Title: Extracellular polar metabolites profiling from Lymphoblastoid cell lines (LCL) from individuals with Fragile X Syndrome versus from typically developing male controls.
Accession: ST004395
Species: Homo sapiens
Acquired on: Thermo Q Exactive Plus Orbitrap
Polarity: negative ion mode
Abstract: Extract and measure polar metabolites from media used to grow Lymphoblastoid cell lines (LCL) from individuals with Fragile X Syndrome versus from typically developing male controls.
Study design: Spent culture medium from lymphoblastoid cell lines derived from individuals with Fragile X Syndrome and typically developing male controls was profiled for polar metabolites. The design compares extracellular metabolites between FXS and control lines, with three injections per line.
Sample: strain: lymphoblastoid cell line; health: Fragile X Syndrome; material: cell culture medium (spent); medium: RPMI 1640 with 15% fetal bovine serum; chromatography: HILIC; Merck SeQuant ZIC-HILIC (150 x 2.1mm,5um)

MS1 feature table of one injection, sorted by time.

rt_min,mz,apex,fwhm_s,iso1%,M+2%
0.21,168.077,4.2e4,10,-,-
0.23,106.044,6.0e4,6,-,-
0.28,117.020,1.7e5,6,-,-
0.28,185.118,4.2e4,9,-,-
0.28,112.014,4.1e4,15,-,-
0.31,76.987,4.7e4,10,-,-
0.40,136.998,6.9e4,6,-,-
0.40,123.066,4.8e4,9,-,-
0.40,120.032,4.2e4,6,-,-
0.43,117.020,1.3e5,6,-,-
0.50,148.070,5.3e4,26,-,-
0.50,176.093,4.6e4,12,-,-
0.53,123.044,5.2e4,32,-,-
0.55,136.998,7.3e4,6,-,-
0.55,112.014,5.7e4,50,-,-
0.55,152.082,5.0e4,13,-,-
0.62,84.044,4.4e4,28,-,-
0.67,192.077,6.4e4,6,-,-
0.67,92.013,5.6e4,10,-,-
0.67,176.093,5.6e4,10,-,-
0.67,197.057,5.6e4,36,-,-
0.67,82.953,5.6e4,31,-,-
0.67,129.045,4.4e4,9,-,-
0.67,198.041,4.3e4,10,-,-
0.70,187.073,9.6e4,35,-,-
0.70,154.061,8.1e4,29,-,-
0.70,187.098,7.7e4,20,-,-
0.70,217.084,6.3e4,12,-,-
0.70,164.065,6.3e4,26,-,-
0.70,195.067,6.1e4,42,-,-
0.70,204.052,5.7e4,6,-,-
0.70,186.041,5.4e4,31,-,-
0.70,175.025,5.4e4,9,-,-
0.70,174.030,5.3e4,7,-,-
0.70,188.082,4.8e4,35,-,-
0.70,163.070,4.6e4,31,-,-
0.70,176.065,4.6e4,10,-,-
0.72,190.081,4.6e4,7,-,-
0.72,93.027,4.4e4,13,-,-
0.72,220.146,4.1e4,7,-,-
0.77,117.020,2.6e5,17,-,-
0.77,115.919,4.1e4,22,-,-
0.79,106.036,1.1e5,9,-,-
0.79,215.068,5.7e4,36,-,-
0.79,126.055,4.8e4,22,-,-
0.79,103.029,4.4e4,7,-,-
0.79,215.057,4.3e4,19,-,-
0.84,102.055,4.6e4,22,-,-
0.87,136.998,7.8e4,7,-,-
0.87,113.023,5.3e4,22,-,-
0.87,99.055,5.2e4,13,-,-
0.87,153.991,5.0e4,28,-,-
0.87,163.050,4.4e4,15,-,-
0.87,85.039,4.3e4,7,-,-
0.87,192.088,4.3e4,6,-,-
0.89,117.020,2.1e5,7,-,-
0.89,92.994,4.9e4,44,-,-
0.91,134.912,4.9e4,26,-,-
0.91,244.985,4.4e4,6,-,-
0.96,163.014,4.2e4,7,-,-
0.99,119.048,5.9e4,47,-,-
0.99,179.988,5.7e4,28,-,-
0.99,176.093,5.4e4,12,-,-
0.99,72.008,5.3e4,41,-,-
0.99,175.098,5.2e4,13,-,-
0.99,108.933,5.0e4,23,-,-
0.99,155.082,4.8e4,19,-,-
0.99,190.081,4.8e4,12,-,-
1.01,117.020,1.8e5,10,-,-
1.01,97.003,1.1e5,23,-,-
1.01,76.987,8.8e4,4,-,-
1.01,246.100,7.4e4,25,-,-
1.01,139.061,6.4e4,69,-,-
1.01,152.082,6.3e4,64,-,-
1.01,137.054,6.2e4,51,-,-
1.01,148.070,6.0e4,57,-,-
1.01,107.060,6.0e4,38,-,-
1.01,120.032,5.4e4,50,-,-
1.01,112.003,5.3e4,13,-,-
1.01,175.025,5.1e4,12,-,-
1.01,206.068,5.0e4,34,-,-
1.01,194.056,5.0e4,51,-,-
1.01,154.025,5.0e4,9,-,-
1.01,176.065,4.9e4,20,-,-
1.01,123.038,4.6e4,15,-,-
1.01,182.056,4.6e4,12,-,-
1.01,215.057,4.4e4,15,-,-
1.01,233.068,4.3e4,4,-,-
1.06,188.939,5.5e4,53,-,-
1.08,219.175,5.6e4,64,-,-
1.11,85.039,4.9e4,6,-,-
1.13,99.924,5.9e4,15,-,-
1.13,116.070,5.2e4,9,-,-
1.13,151.025,4.2e4,9,-,-
1.23,123.066,9.7e4,55,-,-
1.23,197.057,6.3e4,34,-,-
1.23,153.991,4.6e4,15,-,-
1.23,130.991,4.3e4,13,-,-
1.25,131.060,8.0e4,69,-,-
1.25,174.030,6.7e4,36,-,-
1.25,217.084,6.1e4,63,-,-
1.25,124.059,5.6e4,23,-,-
1.25,83.032,5.0e4,17,-,-
1.25,166.025,4.7e4,23,-,-
1.25,173.065,4.5e4,9,-,-
1.28,217.073,1.1e5,31,-,-
1.28,187.073,1.0e5,55,-,-
1.28,168.077,5.1e4,35,-,-
1.28,125.054,4.9e4,9,-,-
1.28,145.059,4.7e4,25,-,-
1.28,182.056,4.4e4,6,-,-
1.30,195.067,7.5e4,17,-,-
1.30,180.041,7.2e4,79,-,-
1.30,215.104,6.0e4,31,-,-
1.30,199.098,5.8e4,50,-,-
1.30,162.892,5.3e4,16,-,-
1.30,208.062,4.9e4,15,-,-
1.30,71.012,4.3e4,54,-,-
1.33,193.072,1.2e5,70,-,-
1.33,109.003,1.1e5,20,-,-
1.33,136.998,1.0e5,15,-,-
1.33,160.070,9.9e4,63,-,-
1.33,131.043,9.8e4,69,-,-
1.33,181.051,8.5e4,63,-,-
1.33,204.052,7.5e4,6,-,-
1.33,199.081,7.4e4,47,-,-
1.33,215.057,6.8e4,34,-,-
1.33,129.045,6.5e4,10,-,-
1.33,164.057,6.4e4,28,-,-
1.33,258.100,6.4e4,19,-,-
1.33,231.100,6.3e4,21,-,-
1.33,176.093,6.2e4,26,-,-
1.33,141.020,6.1e4,35,-,-
1.33,171.030,5.6e4,12,-,-
1.33,176.065,5.6e4,7,-,-
1.33,192.041,5.5e4,9,-,-
1.33,160.087,5.3e4,26,-,-
1.33,113.023,5.2e4,13,-,-
1.33,112.014,5.1e4,15,-,-
1.33,217.109,5.0e4,6,-,-
1.33,234.099,4.9e4,45,-,-
1.33,178.081,4.7e4,9,-,-
1.33,245.079,4.4e4,4,-,-
1.42,334.896,4.9e4,104,-,-
1.42,102.055,4.3e4,22,-,-
1.45,136.998,7.3e4,6,-,-
1.45,186.041,5.6e4,16,-,-
1.45,134.912,5.1e4,7,-,-
1.47,223.073,1.2e5,17,-,-
1.47,170.071,7.9e4,32,-,-
1.47,178.072,7.8e4,50,-,-
1.47,149.071,6.5e4,45,-,-
1.47,192.077,6.4e4,22,-,-
1.47,201.041,6.3e4,26,-,-
1.47,120.032,6.2e4,9,-,-
1.47,137.054,6.0e4,34,-,-
1.47,129.045,5.5e4,15,-,-
1.47,198.041,4.7e4,7,-,-
1.47,214.092,4.7e4,28,-,-
1.47,227.093,4.5e4,16,-,-
1.47,110.071,4.4e4,13,-,-
1.47,211.081,4.3e4,6,-,-
1.50,117.020,2.6e5,54,-,-
1.50,76.003,2.3e5,58,-,-
1.50,104.024,1.4e5,51,-,-
1.50,149.054,8.9e4,48,-,-
1.50,215.068,7.0e4,55,-,-
1.50,76.987,7.0e4,34,-,-
1.50,151.070,6.4e4,58,-,-
1.50,182.056,6.3e4,16,-,-
1.50,176.065,6.2e4,28,-,-
1.50,127.014,6.2e4,13,-,-
1.50,188.082,6.1e4,26,-,-
1.50,112.003,5.7e4,23,-,-
1.50,93.027,5.4e4,42,-,-
1.50,92.013,5.3e4,31,-,-
1.50,174.086,5.2e4,26,-,-
1.50,115.920,4.7e4,23,-,-
1.50,147.075,4.7e4,23,-,-
1.50,166.025,4.6e4,7,-,-
1.50,163.070,4.4e4,10,-,-
1.50,221.068,4.2e4,10,-,-
1.50,273.111,4.2e4,9,-,-
1.52,136.998,8.2e4,6,-,-
1.52,85.003,4.9e4,10,-,-
1.52,162.892,4.6e4,22,-,-
1.52,179.988,4.4e4,6,-,-
1.52,256.084,4.1e4,13,-,-
1.55,190.081,5.1e4,15,-,-
1.57,124.014,6.3e4,39,-,-
1.57,155.082,4.4e4,20,-,-
1.60,83.032,5.3e4,20,-,-
1.60,123.038,5.0e4,26,-,-
1.60,134.046,4.2e4,13,-,-
1.62,164.115,4.3e4,13,-,-
1.64,136.998,6.6e4,10,-,-
1.64,84.044,5.3e4,31,-,-
1.67,134.059,4.3e4,16,-,-
1.67,108.933,4.3e4,6,-,-
1.67,153.991,4.1e4,13,-,-
1.69,109.051,5.4e4,13,-,-
1.69,112.014,4.2e4,15,-,-
1.69,126.055,4.2e4,15,-,-
1.72,106.036,9.0e4,13,-,-
1.72,168.040,6.7e4,71,-,-
1.72,107.060,6.1e4,13,-,-
1.72,107.031,4.5e4,10,-,-
1.77,154.061,9.6e4,47,-,-
1.77,195.067,7.9e4,20,-,-
1.77,189.089,7.8e4,38,-,-
1.77,206.068,5.2e4,26,-,-
1.77,217.109,5.1e4,9,-,-
1.77,257.079,5.0e4,25,-,-
1.79,219.088,7.3e4,94,-,-
1.79,149.071,6.8e4,19,-,-
1.79,114.055,6.5e4,51,-,-
1.79,215.105,6.4e4,12,-,-
1.79,148.070,6.3e4,13,-,-
1.79,199.098,6.1e4,15,-,-
1.79,186.066,6.0e4,13,-,-
1.79,175.025,5.8e4,15,-,-
1.79,176.093,5.7e4,15,-,-
1.79,120.032,5.4e4,13,-,-
1.79,152.082,4.9e4,7,-,-
1.79,163.025,4.6e4,9,-,-
1.79,84.044,4.5e4,7,-,-
1.79,163.069,4.2e4,7,-,-
1.81,119.048,6.5e4,13,-,-
1.81,141.020,5.5e4,18,-,-
1.81,192.077,5.0e4,7,-,-
1.81,288.140,4.3e4,6,-,-
1.84,194.905,3.5e5,125,-,-
1.84,272.120,3.2e5,8,30,-
1.84,287.143,3.0e5,8,32,-
1.84,280.135,2.1e5,9,34,-
1.84,258.122,6.0e4,7,-,-
1.84,274.125,3.2e5,9,29,-
1.84,547.262,8.4e4,9,24,-
1.86,280.117,6.7e4,10,-,-
1.86,239.149,6.1e4,11,37,-
1.86,260.109,5.3e4,6,-,-
1.87,222.093,5.1e4,6,-,-
1.89,266.120,1.9e5,6,29,-
1.89,465.289,1.0e5,8,-,-
1.89,332.174,9.4e4,13,41,-
1.89,136.998,8.9e4,13,-,-
1.89,109.003,8.4e4,19,-,-
1.89,467.305,8.1e4,9,30,-
1.89,180.041,7.4e4,16,-,-
1.89,258.104,6.9e4,6,-,-
1.89,94.037,6.2e4,48,-,-
1.89,337.206,5.8e4,8,-,-
1.89,151.070,5.8e4,10,-,-
1.89,194.056,5.0e4,22,-,-
1.89,351.221,4.5e4,9,-,-
1.89,281.125,1.6e5,10,29,-
1.89,225.133,9.9e4,6,39,-
1.89,417.211,7.2e4,12,-,-
1.91,161.913,9.5e4,25,-,-
1.91,243.899,7.8e4,9,-,-
1.91,421.227,5.8e4,9,26,-
1.91,84.019,5.8e4,9,-,-
1.91,321.211,5.7e4,10,-,-
1.91,286.135,5.1e4,9,-,-
1.92,309.174,1.2e5,8,15,-
1.92,353.200,6.6e4,8,23,-
1.92,307.195,6.2e4,7,-,-
1.94,279.164,2.1e5,7,16,-
1.94,243.100,1.7e5,7,-,-
1.94,230.104,1.6e5,6,-,-
1.94,170.046,1.5e5,55,-,-
1.94,331.264,1.4e5,8,-,-
1.94,227.105,1.3e5,7,-,-
1.94,229.084,1.3e5,9,-,-
1.94,212.057,1.2e5,70,-,-
1.94,187.098,9.9e4,71,-,-
1.94,244.084,9.7e4,8,-,-
1.94,199.081,7.1e4,16,-,-
1.94,220.083,6.5e4,7,-,-
1.94,275.169,6.0e4,7,-,-
1.94,231.088,5.9e4,7,-,-
1.94,188.082,5.8e4,7,-,-
1.94,136.891,5.6e4,17,-,-
1.94,112.003,5.4e4,6,-,-
1.94,99.055,5.4e4,6,-,-
1.94,323.169,5.3e4,7,-,-
1.94,238.073,5.1e4,7,-,-
1.94,276.100,4.9e4,9,-,-
1.94,263.105,4.8e4,23,-,-
1.94,230.090,4.6e4,4,-,-
1.94,314.247,4.4e4,9,-,-
1.94,116.070,4.4e4,32,-,-
1.94,235.074,4.2e4,35,-,-
1.94,329.249,2.0e5,9,28,-
1.94,307.264,7.8e4,9,19,-
1.96,309.280,7.4e4,9,-,-
1.96,262.095,6.3e4,7,-,-
1.96,97.057,5.4e4,7,-,-
1.96,269.122,4.4e4,7,-,-
1.96,121.003,4.3e4,9,-,-
1.96,305.249,2.3e5,9,32,-
1.96,267.233,1.4e5,8,21,-
1.96,251.202,6.2e4,9,-,-
1.96,295.264,4.6e4,9,-,-
1.98,241.217,2.7e5,9,20,-
1.98,297.244,2.1e5,11,20,-
1.98,269.249,2.0e5,9,-,-
1.98,280.622,1.2e5,7,-,-
1.98,313.175,6.0e4,9,-,-
1.98,244.120,4.4e4,7,-,-
1.99,307.145,2.1e5,7,25,19
1.99,497.168,9.4e4,12,21,-
1.99,295.228,6.8e4,11,-,-
1.99,399.221,6.0e4,9,-,-
1.99,319.228,6.0e4,9,-,-
1.99,251.096,4.8e4,9,-,-
2.01,252.073,2.3e5,6,16,15
2.01,269.212,1.6e5,13,15,-
2.01,269.131,1.5e5,7,19,-
2.01,189.104,1.2e5,7,-,-
2.01,249.078,1.1e5,9,38,-
2.01,313.079,6.9e4,12,-,-
2.01,231.069,4.5e4,6,-,-
2.01,293.212,4.5e4,9,-,-
2.01,239.130,4.4e4,15,-,-
2.01,277.145,2.7e5,7,16,-
2.01,271.228,2.0e5,13,-,-
2.01,299.259,1.5e5,10,22,-
2.01,482.176,1.5e5,7,30,-
2.01,291.125,1.4e5,8,31,-
2.01,268.069,5.8e4,7,-,-
2.01,270.252,5.1e4,9,-,-
2.03,374.245,3.6e5,8,21,3
2.03,241.072,2.5e5,9,-,-
2.03,225.186,1.1e5,7,-,-
2.03,351.127,1.1e5,7,26,-
2.03,284.223,6.1e4,7,-,-
2.03,99.925,6.1e4,10,-,-
2.03,483.298,5.8e4,10,-,-
2.03,321.074,5.1e4,7,-,-
2.03,313.239,4.9e4,19,-,-
2.04,229.054,3.0e5,7,15,-
2.04,223.028,9.7e4,17,-,-
2.04,283.075,4.4e4,6,-,-
2.06,293.645,1.8e5,8,34,-
2.06,215.038,1.7e5,7,-,-
2.06,239.060,1.7e5,13,-,-
2.06,213.186,1.5e5,13,-,-
2.06,215.067,6.6e4,7,-,-
2.06,206.163,5.7e4,7,-,-
2.06,272.231,4.6e4,13,-,-
2.06,247.072,4.3e4,9,-,-
2.06,482.295,1.6e5,10,-,-
2.06,234.064,6.0e4,12,-,-
2.06,241.574,5.8e4,7,-,-
2.08,269.140,1.4e5,7,19,-
2.08,329.170,9.0e4,6,41,-
2.08,106.044,8.0e4,9,-,-
2.08,153.066,5.9e4,23,-,-
2.08,197.154,5.9e4,9,-,-
2.08,219.175,5.6e4,30,-,-
2.08,233.154,5.4e4,17,-,-
2.08,171.030,4.2e4,6,-,-
2.08,315.254,1.7e5,9,21,-
2.08,413.200,6.9e4,9,23,-
2.10,281.060,3.0e5,8,32,-
2.10,185.154,1.9e5,12,-,-
2.10,763.561,8.8e4,12,-,-
2.10,213.022,6.0e4,6,-,-
2.10,231.033,5.8e4,7,-,-
2.10,82.953,5.1e4,19,-,-
2.10,255.631,5.0e4,7,-,-
2.10,311.097,4.9e4,6,-,-
2.10,616.472,4.5e4,13,43,-
2.10,299.027,4.4e4,10,-,-
2.10,294.653,4.2e4,9,-,-
2.13,201.022,1.8e5,7,-,-
2.13,119.035,9.2e4,7,-,-
2.13,141.029,9.1e4,41,-,-
2.13,365.118,8.1e4,7,-,-
2.13,154.061,7.2e4,6,-,-
2.13,211.133,6.9e4,10,-,-
2.13,110.999,6.8e4,20,-,-
2.13,126.030,6.8e4,22,-,-
2.13,220.083,6.7e4,10,-,-
2.13,112.050,6.6e4,25,-,-
2.13,123.066,6.5e4,9,-,-
2.13,73.016,6.3e4,7,-,-
2.13,197.057,5.8e4,10,-,-
2.13,152.082,5.7e4,7,-,-
2.13,124.059,5.4e4,6,-,-
2.13,174.041,5.3e4,10,-,-
2.13,457.236,5.1e4,10,-,-
2.13,371.059,4.9e4,9,-,-
2.13,192.077,4.4e4,9,-,-
2.13,279.630,9.1e4,10,-,-
2.13,501.217,8.7e4,10,27,-
2.13,604.329,6.4e4,9,32,-
2.15,483.170,2.4e5,7,29,-
2.15,188.111,1.9e5,7,-,-
